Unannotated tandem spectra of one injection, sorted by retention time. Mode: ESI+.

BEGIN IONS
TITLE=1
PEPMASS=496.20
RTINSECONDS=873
104.107 100
184.073 92
478.328 6
185.077 5
496.203 5
105.111 5
86.097 4
341.306 3
125.000 2
479.331 2
168.078 1
72.081 1
327.289 1
END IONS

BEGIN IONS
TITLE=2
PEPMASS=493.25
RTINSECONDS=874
195.003 100
104.107 71
184.073 58
168.078 47
299.257 31
363.172 11
339.288 8
325.272 7
300.261 6
196.006 3
176.991 3
353.305 3
419.236 2
493.245 2
END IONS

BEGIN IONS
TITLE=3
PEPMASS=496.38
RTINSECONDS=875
104.107 100
184.073 91
478.327 5
105.111 5
185.077 5
86.097 5
341.305 3
125.000 2
479.331 2
313.273 2
355.321 1
325.272 1
342.308 1
327.289 1
END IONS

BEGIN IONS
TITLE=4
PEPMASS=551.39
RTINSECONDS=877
184.073 100
533.279 31
534.282 11
185.077 8
104.107 7
86.097 4
186.078 2
532.372 2
125.000 1
END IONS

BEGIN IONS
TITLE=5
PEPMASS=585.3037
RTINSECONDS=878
325.273 100
326.277 22
155.010 20
184.073 18
104.107 11
251.236 9
95.086 4
233.226 3
135.117 3
98.985 3
92.106 2
83.086 2
566.385 2
81.071 2
END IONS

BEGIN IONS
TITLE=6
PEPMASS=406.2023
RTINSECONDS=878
212.118 100
406.202 25
213.121 14
313.145 9
195.091 4
73.029 2
89.060 2
80.948 2
314.147 1
133.086 1
END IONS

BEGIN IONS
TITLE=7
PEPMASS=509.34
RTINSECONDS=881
184.073 100
104.107 49
492.344 12
86.097 4
258.110 1
END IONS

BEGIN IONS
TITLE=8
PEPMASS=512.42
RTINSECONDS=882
184.073 100
104.107 52
185.077 29
105.111 14
493.348 10
186.077 6
86.097 5
494.349 4
339.288 2
328.292 2
125.000 2
133.086 1
89.060 1
327.287 1
END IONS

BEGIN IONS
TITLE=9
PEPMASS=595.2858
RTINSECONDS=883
283.019 100
313.273 36
104.107 18
314.277 9
284.021 6
184.073 5
146.982 3
595.291 3
92.107 2
89.060 2
265.007 2
176.993 2
71.086 2
85.102 2
END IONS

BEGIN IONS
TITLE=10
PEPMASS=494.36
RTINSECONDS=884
195.003 100
104.107 95
168.078 83
184.073 72
494.363 30
299.257 30
300.261 11
325.274 8
339.289 5
196.007 4
86.097 4
477.423 3
169.082 3
340.290 2
END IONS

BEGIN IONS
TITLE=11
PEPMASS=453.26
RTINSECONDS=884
299.258 100
313.273 51
155.010 31
300.262 24
239.149 13
133.086 12
413.268 7
435.251 6
89.060 4
280.262 4
281.853 3
76.076 3
147.013 3
397.287 3
END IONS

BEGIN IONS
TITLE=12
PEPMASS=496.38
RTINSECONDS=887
104.107 100
184.073 90
478.329 6
105.111 5
341.303 5
86.097 5
185.077 4
125.000 2
479.331 2
191.107 2
355.320 1
168.078 1
72.081 1
342.307 1
END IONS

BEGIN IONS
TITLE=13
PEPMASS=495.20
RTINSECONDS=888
495.198 100
104.107 96
184.073 87
168.078 8
478.326 7
191.106 5
341.304 4
86.097 4
195.003 3
355.321 2
125.000 2
72.081 1
231.098 1
89.060 1
END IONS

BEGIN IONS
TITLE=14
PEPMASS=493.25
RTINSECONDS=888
195.003 100
168.078 43
104.107 42
299.257 32
184.073 30
363.172 10
300.261 7
339.291 5
419.235 4
493.245 3
196.006 2
476.354 2
325.272 2
92.099 2
END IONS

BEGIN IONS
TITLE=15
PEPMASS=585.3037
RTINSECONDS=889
325.273 100
326.276 22
155.010 22
184.073 10
104.107 6
251.237 6
95.086 4
233.226 4
81.070 3
98.985 3
97.102 3
83.086 3
317.063 3
121.101 3
END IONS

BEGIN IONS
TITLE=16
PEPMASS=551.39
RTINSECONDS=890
184.073 100
533.279 40
534.282 15
104.107 8
185.077 8
86.097 4
532.374 2
125.000 2
186.077 2
END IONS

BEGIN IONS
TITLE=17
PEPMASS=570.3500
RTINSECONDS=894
104.107 100
511.279 96
184.073 46
146.982 35
512.285 27
570.353 21
327.288 13
155.010 13
86.097 12
89.060 12
207.998 7
525.465 7
133.086 7
92.099 6
END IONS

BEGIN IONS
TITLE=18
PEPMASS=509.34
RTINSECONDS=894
184.073 100
104.107 48
492.344 11
86.097 4
258.110 2
327.288 1
END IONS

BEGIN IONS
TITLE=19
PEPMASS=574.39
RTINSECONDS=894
313.273 100
184.073 54
314.277 28
239.236 6
315.280 4
95.086 4
104.107 4
155.010 4
257.248 3
185.076 3
81.071 3
83.086 3
86.097 2
97.102 2
END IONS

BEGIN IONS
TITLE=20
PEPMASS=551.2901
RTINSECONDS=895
184.073 100
533.279 28
534.281 11
185.077 8
104.107 8
551.291 8
86.097 3
186.078 2
END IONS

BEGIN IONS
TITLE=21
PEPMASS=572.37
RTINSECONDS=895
313.273 100
184.073 29
104.107 14
513.295 6
146.982 4
572.370 4
95.086 3
257.246 3
155.010 3
86.097 3
512.284 2
239.236 2
83.086 2
109.101 2
END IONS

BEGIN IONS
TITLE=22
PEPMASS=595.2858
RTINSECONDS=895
283.019 100
313.273 47
104.107 26
146.982 18
92.098 6
314.276 5
284.022 5
86.097 5
535.282 5
536.279 3
127.859 3
95.086 3
85.879 2
END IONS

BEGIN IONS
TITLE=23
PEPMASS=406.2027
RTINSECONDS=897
212.118 100
406.202 25
213.122 12
313.145 10
195.092 5
199.073 4
73.029 3
80.948 2
94.065 1
119.061 1
343.192 1
133.086 1
END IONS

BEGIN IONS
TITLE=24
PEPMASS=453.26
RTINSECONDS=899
299.258 100
313.274 44
155.010 28
300.262 18
89.060 9
311.258 8
239.149 5
435.251 5
133.087 4
104.107 4
324.178 4
413.264 3
109.102 3
95.086 3
END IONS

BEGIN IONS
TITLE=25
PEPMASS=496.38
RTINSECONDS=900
104.107 100
184.073 88
341.305 6
478.329 5
105.111 5
86.097 5
185.077 5
355.283 3
125.000 2
355.318 2
168.078 2
479.333 1
342.307 1
72.081 1
END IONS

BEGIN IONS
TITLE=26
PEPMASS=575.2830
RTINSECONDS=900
575.282 100
184.073 39
314.277 9
313.273 8
73.029 7
185.076 3
239.237 2
89.060 2
133.086 2
315.281 2
95.086 2
104.107 1
275.089 1
81.070 1
END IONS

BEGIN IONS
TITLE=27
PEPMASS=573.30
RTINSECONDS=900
313.273 100
184.073 83
314.276 22
104.107 14
513.295 6
239.236 5
146.982 5
86.097 4
155.010 3
95.086 3
257.247 2
109.101 2
81.070 2
97.102 2
END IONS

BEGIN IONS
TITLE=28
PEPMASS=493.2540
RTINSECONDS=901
195.003 100
168.078 60
104.107 60
184.073 41
299.258 36
363.172 14
196.006 3
176.993 3
80.948 3
300.260 3
413.322 3
325.274 2
95.086 2
364.174 2
END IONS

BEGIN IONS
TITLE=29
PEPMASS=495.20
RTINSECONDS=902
104.107 100
495.198 93
184.073 89
168.078 10
341.305 8
478.329 7
86.097 5
355.321 3
195.003 3
125.000 2
72.081 2
300.261 1
327.289 1
258.109 1
END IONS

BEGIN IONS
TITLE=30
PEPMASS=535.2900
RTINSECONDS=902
184.073 100
104.107 32
518.360 8
86.097 3
301.200 3
215.127 1
125.000 1
END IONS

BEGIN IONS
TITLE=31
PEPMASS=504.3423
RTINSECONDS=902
445.270 100
104.107 75
446.274 28
89.060 15
86.097 13
195.003 13
133.086 12
504.344 11
146.982 7
407.335 6
73.029 3
184.074 3
62.061 3
447.246 2
END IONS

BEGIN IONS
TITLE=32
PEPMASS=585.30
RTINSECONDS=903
325.273 100
326.277 22
155.010 18
184.073 15
104.107 8
301.199 8
149.023 7
251.235 6
566.383 4
233.226 3
235.097 3
95.086 2
98.985 2
413.289 2
END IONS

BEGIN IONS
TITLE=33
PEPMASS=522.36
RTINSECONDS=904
184.073 100
104.107 47
522.355 15
504.345 9
185.077 5
86.097 4
505.348 3
105.111 2
125.000 1
339.287 1
258.110 1
END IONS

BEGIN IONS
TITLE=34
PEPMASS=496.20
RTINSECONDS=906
104.107 100
184.073 86
496.202 14
341.304 7
478.327 7
105.111 5
86.097 5
185.077 4
168.079 2
355.322 2
479.333 1
342.307 1
125.000 1
END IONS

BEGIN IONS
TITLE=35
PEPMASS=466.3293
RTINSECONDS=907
294.315 100
312.325 49
325.273 47
385.292 39
448.319 21
295.318 17
326.277 15
386.295 14
466.329 13
155.010 11
313.329 10
392.292 8
184.073 5
294.281 5
END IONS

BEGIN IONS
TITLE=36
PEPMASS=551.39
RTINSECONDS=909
184.073 100
533.279 47
534.282 17
104.107 10
185.077 8
86.097 4
124.999 2
532.372 2
186.078 2
105.111 1
END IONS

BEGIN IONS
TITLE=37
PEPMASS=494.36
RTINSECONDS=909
195.003 100
168.078 91
104.107 69
184.073 41
299.258 33
494.362 26
300.262 13
364.175 4
476.351 4
72.081 3
325.272 3
92.106 3
413.322 3
339.290 3
END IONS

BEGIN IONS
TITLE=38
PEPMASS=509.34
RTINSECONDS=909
184.073 100
104.107 48
492.344 10
86.097 4
327.288 1
258.110 1
429.317 1
END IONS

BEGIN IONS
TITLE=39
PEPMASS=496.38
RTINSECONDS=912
104.107 100
184.073 90
341.304 7
478.329 6
105.111 5
185.077 5
86.097 4
125.000 2
355.319 2
168.078 2
342.309 2
89.060 1
479.333 1
133.086 1
END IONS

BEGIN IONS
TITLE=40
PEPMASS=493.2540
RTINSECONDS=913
195.003 100
168.078 57
104.107 45
299.258 37
184.073 25
363.172 19
300.262 6
413.322 5
176.993 5
364.177 5
92.100 5
476.353 3
307.109 3
325.275 3
END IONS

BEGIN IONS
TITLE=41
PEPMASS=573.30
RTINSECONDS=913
184.073 100
313.273 63
104.107 15
314.277 13
513.293 8
146.982 7
149.023 6
321.169 6
235.095 4
239.236 4
86.097 4
514.298 4
155.010 3
367.320 3
END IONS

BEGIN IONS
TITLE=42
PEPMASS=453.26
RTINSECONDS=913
313.273 100
299.257 35
155.010 14
300.261 9
393.240 6
104.107 4
89.060 4
239.148 4
282.279 4
435.253 4
83.086 2
133.085 2
92.106 2
109.102 2
END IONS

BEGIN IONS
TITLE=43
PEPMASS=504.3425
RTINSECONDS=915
445.270 100
104.107 76
446.274 24
86.097 17
89.060 8
146.981 7
407.337 6
195.003 6
504.340 6
133.086 5
105.111 4
177.112 2
239.148 2
73.030 2
END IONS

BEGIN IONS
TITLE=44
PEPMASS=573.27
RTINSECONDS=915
184.073 100
313.273 57
321.169 44
149.023 43
235.096 30
104.107 16
314.276 11
513.295 9
322.173 8
146.982 8
86.097 4
573.271 4
236.099 4
150.026 3
END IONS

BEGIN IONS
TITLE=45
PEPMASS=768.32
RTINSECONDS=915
578.522 100
577.519 69
579.525 29
149.023 12
195.003 11
293.138 10
221.081 7
580.529 4
203.070 4
275.127 3
239.237 3
313.272 3
109.101 3
265.253 3
END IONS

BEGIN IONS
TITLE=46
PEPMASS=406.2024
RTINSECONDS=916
212.118 100
406.202 23
213.121 14
313.144 7
94.066 4
195.091 2
343.193 2
73.029 2
80.948 1
314.149 1
119.060 1
END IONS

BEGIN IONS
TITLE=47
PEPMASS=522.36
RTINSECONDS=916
184.073 100
104.107 44
522.355 16
504.345 9
185.077 5
86.097 4
505.347 2
105.110 2
125.000 2
339.289 1
258.110 1
END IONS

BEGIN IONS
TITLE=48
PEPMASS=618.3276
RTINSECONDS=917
149.023 100
321.169 85
235.096 53
104.107 17
322.174 17
473.266 6
69.071 5
236.101 5
286.990 4
117.055 4
150.026 4
121.101 3
89.865 3
89.943 3
END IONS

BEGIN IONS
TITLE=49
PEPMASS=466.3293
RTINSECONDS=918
294.315 100
312.326 49
448.318 23
295.318 23
466.328 14
313.329 13
385.292 12
392.291 11
155.010 11
449.321 8
386.294 4
142.026 3
84.081 3
393.296 3
END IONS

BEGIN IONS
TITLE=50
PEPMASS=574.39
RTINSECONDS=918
184.073 100
149.023 69
321.169 53
313.273 42
235.096 39
322.172 15
314.277 13
150.027 7
236.100 6
185.077 6
104.107 5
86.097 5
239.236 4
217.086 3
END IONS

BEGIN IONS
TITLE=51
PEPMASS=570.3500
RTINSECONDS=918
511.279 100
104.107 86
184.073 34
512.283 30
146.982 30
570.353 24
86.097 11
525.465 10
327.289 10
89.060 8
133.086 7
244.991 7
98.985 7
207.998 7
END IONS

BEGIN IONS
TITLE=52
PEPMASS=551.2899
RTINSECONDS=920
184.073 100
533.279 33
104.107 12
534.281 11
551.290 8
185.077 8
86.097 4
186.078 2
403.170 1
END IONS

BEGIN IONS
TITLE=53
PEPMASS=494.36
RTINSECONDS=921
195.003 100
168.078 83
104.107 51
299.258 32
494.362 28
184.073 27
300.260 9
476.351 8
196.006 4
413.323 4
325.273 3
339.288 3
363.168 3
116.107 3
END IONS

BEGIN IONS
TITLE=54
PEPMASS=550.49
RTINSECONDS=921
184.073 100
533.279 41
104.107 16
185.077 8
86.097 3
532.377 3
550.490 2
95.086 2
105.111 2
81.070 2
534.284 1
531.363 1
125.000 1
364.293 1
END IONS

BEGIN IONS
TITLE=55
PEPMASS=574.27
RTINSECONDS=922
184.073 100
313.273 39
314.276 10
104.107 8
185.076 5
86.097 5
149.023 4
321.170 4
239.236 3
155.010 3
514.298 3
146.982 2
235.096 2
95.086 2
END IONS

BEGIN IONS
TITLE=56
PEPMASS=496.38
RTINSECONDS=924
104.107 100
184.073 85
341.305 6
478.329 5
105.111 5
185.077 4
86.097 4
479.225 3
168.078 3
227.127 2
125.000 2
342.307 2
461.216 2
355.321 2
END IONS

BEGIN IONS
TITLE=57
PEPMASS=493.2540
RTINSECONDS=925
195.003 100
168.078 68
104.107 37
299.257 34
363.170 27
184.073 16
419.234 7
364.175 7
300.261 7
92.106 6
413.323 6
176.992 5
72.081 3
307.110 2
END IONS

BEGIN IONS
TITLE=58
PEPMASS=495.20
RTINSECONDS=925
104.107 100
184.073 86
495.198 70
168.078 12
341.304 7
478.327 7
86.097 4
195.003 4
479.226 4
227.128 3
461.216 2
355.320 2
125.000 2
300.261 2
END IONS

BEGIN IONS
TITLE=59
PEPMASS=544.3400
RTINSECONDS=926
485.263 100
104.107 83
184.073 54
146.982 27
486.267 26
544.338 24
86.097 14
339.289 10
98.984 9
261.038 7
105.111 5
285.278 4
185.077 2
340.293 2
END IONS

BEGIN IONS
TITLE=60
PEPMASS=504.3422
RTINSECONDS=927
445.270 100
104.107 71
446.274 26
86.097 15
195.003 8
89.060 8
504.341 6
133.087 6
146.982 5
407.337 4
105.111 4
239.149 2
177.111 2
447.248 1
END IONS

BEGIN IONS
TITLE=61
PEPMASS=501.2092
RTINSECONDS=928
501.210 100
311.257 26
313.274 19
482.039 5
257.116 5
350.419 5
202.976 5
97.066 5
172.985 5
59.920 4
105.069 4
89.918 4
END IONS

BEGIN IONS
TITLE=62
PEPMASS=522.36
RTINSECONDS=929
184.073 100
104.107 43
522.355 15
504.344 7
185.077 5
86.097 4
505.346 3
105.110 2
258.110 2
125.000 1
339.287 1
END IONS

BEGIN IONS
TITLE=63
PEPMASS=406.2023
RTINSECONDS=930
212.118 100
406.202 26
213.121 12
313.145 9
195.091 4
94.066 3
73.029 2
343.191 2
119.060 1
71.086 1
END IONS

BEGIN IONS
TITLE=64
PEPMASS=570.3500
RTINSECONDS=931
511.280 100
104.107 88
184.073 34
512.282 33
146.982 28
570.349 23
86.097 15
327.290 13
133.086 13
525.465 8
95.086 5
365.306 4
105.111 4
526.463 4
END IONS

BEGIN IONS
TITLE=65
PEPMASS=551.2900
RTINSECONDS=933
184.073 100
533.279 58
551.290 30
534.282 22
104.107 11
185.077 7
86.097 4
532.375 3
125.000 2
END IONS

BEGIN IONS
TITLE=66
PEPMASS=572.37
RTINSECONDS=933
313.273 100
184.073 93
104.107 56
513.294 35
146.982 26
572.370 24
86.097 13
514.295 11
98.985 11
367.320 9
512.282 9
515.235 8
327.289 6
387.286 5
END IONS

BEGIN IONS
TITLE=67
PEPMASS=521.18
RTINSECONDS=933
184.073 100
521.178 41
104.107 41
504.345 9
86.097 4
339.289 1
373.162 1
258.110 1
END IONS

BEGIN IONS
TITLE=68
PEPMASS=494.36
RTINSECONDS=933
195.003 100
168.078 77
104.107 43
299.257 26
494.362 26
184.073 19
300.262 8
476.354 7
364.174 7
420.236 6
325.274 3
339.288 3
169.082 3
413.324 3
END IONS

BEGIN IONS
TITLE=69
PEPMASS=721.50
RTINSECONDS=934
549.487 100
565.510 44
550.492 34
409.023 27
564.509 17
579.524 13
133.086 6
237.221 5
566.514 5
311.256 5
588.235 4
121.101 3
237.010 3
313.272 3
END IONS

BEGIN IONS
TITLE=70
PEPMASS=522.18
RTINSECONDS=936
184.073 100
104.107 43
504.344 9
522.182 7
185.077 5
86.097 4
505.348 2
105.110 2
125.000 1
END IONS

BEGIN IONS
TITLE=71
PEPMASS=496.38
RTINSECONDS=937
104.107 100
184.073 91
341.305 7
478.328 6
105.111 5
86.097 5
185.077 4
168.079 3
355.320 3
479.333 2
125.000 2
342.306 2
END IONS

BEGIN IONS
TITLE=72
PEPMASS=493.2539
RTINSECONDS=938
195.003 100
168.078 70
299.258 44
104.107 30
363.172 24
184.073 18
419.234 10
300.262 8
364.177 7
413.324 6
307.110 6
476.351 6
176.993 3
493.254 3
END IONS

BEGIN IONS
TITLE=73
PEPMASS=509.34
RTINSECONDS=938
184.073 100
104.107 46
492.344 10
86.097 3
449.241 1
258.109 1
327.289 1
125.000 1
END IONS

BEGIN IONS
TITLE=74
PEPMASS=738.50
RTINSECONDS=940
549.487 100
550.491 42
597.485 13
164.008 13
120.966 7
575.505 6
695.463 5
598.490 5
311.258 4
738.505 4
239.237 3
237.221 3
576.506 3
123.117 2
END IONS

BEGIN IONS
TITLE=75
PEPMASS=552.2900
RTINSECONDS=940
533.279 100
184.073 59
534.281 47
552.291 20
535.279 12
473.345 9
104.107 8
185.076 8
186.077 5
534.361 2
105.110 1
END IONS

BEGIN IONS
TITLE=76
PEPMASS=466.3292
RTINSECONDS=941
294.315 100
312.326 49
448.318 23
295.319 22
466.329 14
313.329 13
392.292 9
155.010 9
449.321 8
385.292 4
142.026 3
312.362 1
198.052 1
84.081 1
END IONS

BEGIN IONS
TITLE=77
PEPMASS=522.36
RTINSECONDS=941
184.073 100
104.107 43
522.354 16
504.344 7
185.077 5
86.097 4
505.348 3
105.111 2
258.109 1
125.000 1
END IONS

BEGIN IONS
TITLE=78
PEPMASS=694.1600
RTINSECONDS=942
207.998 100
607.128 79
551.495 77
552.499 30
550.491 23
120.966 22
608.131 22
589.118 19
133.086 17
461.204 9
479.220 8
694.157 7
487.171 6
110.022 5
END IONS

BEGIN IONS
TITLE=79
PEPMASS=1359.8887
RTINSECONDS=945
1359.888 100
691.438 11
495.330 4
1133.698 3
1075.655 3
692.448 3
887.546 2
1134.699 2
1076.651 1
104.107 1
1163.779 1
888.555 1
673.426 1
1190.179 1
END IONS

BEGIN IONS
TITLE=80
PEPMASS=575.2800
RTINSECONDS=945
575.282 100
184.073 50
104.107 9
313.274 3
185.077 3
314.277 2
86.097 2
133.086 2
556.375 1
205.107 1
89.060 1
125.000 1
239.237 1
557.377 1
END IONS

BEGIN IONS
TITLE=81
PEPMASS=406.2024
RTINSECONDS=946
212.118 100
406.202 25
213.121 12
313.145 9
195.092 5
94.066 2
119.061 2
73.029 2
314.149 1
89.060 1
END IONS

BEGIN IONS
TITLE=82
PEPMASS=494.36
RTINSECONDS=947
195.003 100
168.078 80
104.107 38
299.257 28
494.359 21
184.073 17
476.349 10
196.007 8
300.260 8
339.289 4
420.239 4
176.992 3
325.273 3
72.081 3
END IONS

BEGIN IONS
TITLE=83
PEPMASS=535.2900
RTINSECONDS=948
184.073 100
104.107 30
518.360 8
86.097 3
235.096 2
449.215 1
258.110 1
125.000 1
END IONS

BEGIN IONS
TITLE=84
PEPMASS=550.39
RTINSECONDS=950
184.073 100
533.279 71
104.107 18
185.077 7
550.384 5
86.097 3
532.374 3
95.086 2
105.110 2
125.000 2
81.070 2
531.363 1
END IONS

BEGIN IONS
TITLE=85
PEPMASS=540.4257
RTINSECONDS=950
340.320 100
123.117 29
540.425 26
341.324 21
184.073 15
283.262 11
366.335 4
104.107 4
300.290 4
185.076 3
81.070 3
102.091 3
124.121 2
284.266 2
END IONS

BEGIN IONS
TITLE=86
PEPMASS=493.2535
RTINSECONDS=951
195.003 100
168.078 66
299.257 44
104.107 31
363.170 19
184.073 12
300.262 10
419.233 7
476.348 7
364.174 6
493.250 3
325.273 3
176.993 3
307.109 2
END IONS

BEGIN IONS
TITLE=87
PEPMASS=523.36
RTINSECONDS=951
184.073 100
104.107 36
506.359 6
86.097 3
185.076 2
504.345 2
523.360 1
125.000 1
END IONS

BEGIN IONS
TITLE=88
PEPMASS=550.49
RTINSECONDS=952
184.073 100
533.279 76
104.107 15
185.077 6
86.097 4
550.487 2
532.371 2
95.086 2
125.000 2
109.101 2
81.070 2
534.282 2
83.086 2
92.106 2
END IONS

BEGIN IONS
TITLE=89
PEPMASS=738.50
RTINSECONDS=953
549.487 100
550.491 43
164.008 15
597.484 12
575.505 7
120.966 6
695.461 5
598.486 5
237.221 4
311.257 3
239.237 3
696.464 3
738.504 2
576.508 2
END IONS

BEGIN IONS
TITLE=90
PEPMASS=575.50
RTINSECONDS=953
184.073 100
104.107 24
314.276 7
185.076 5
86.097 5
313.272 3
556.372 2
133.086 2
92.100 2
89.060 2
125.000 2
95.086 2
489.211 2
END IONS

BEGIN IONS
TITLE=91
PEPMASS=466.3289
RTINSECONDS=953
294.315 100
312.325 47
295.318 24
448.318 23
466.329 16
313.329 13
155.010 10
392.292 10
449.322 6
142.026 3
84.081 2
393.297 2
385.292 2
198.053 1
END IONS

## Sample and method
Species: Theonella swinhoei
Instrument: Q Exactive
Preparation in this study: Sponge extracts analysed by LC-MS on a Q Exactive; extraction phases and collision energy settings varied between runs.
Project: Theonella swinhoei (white chemotype)
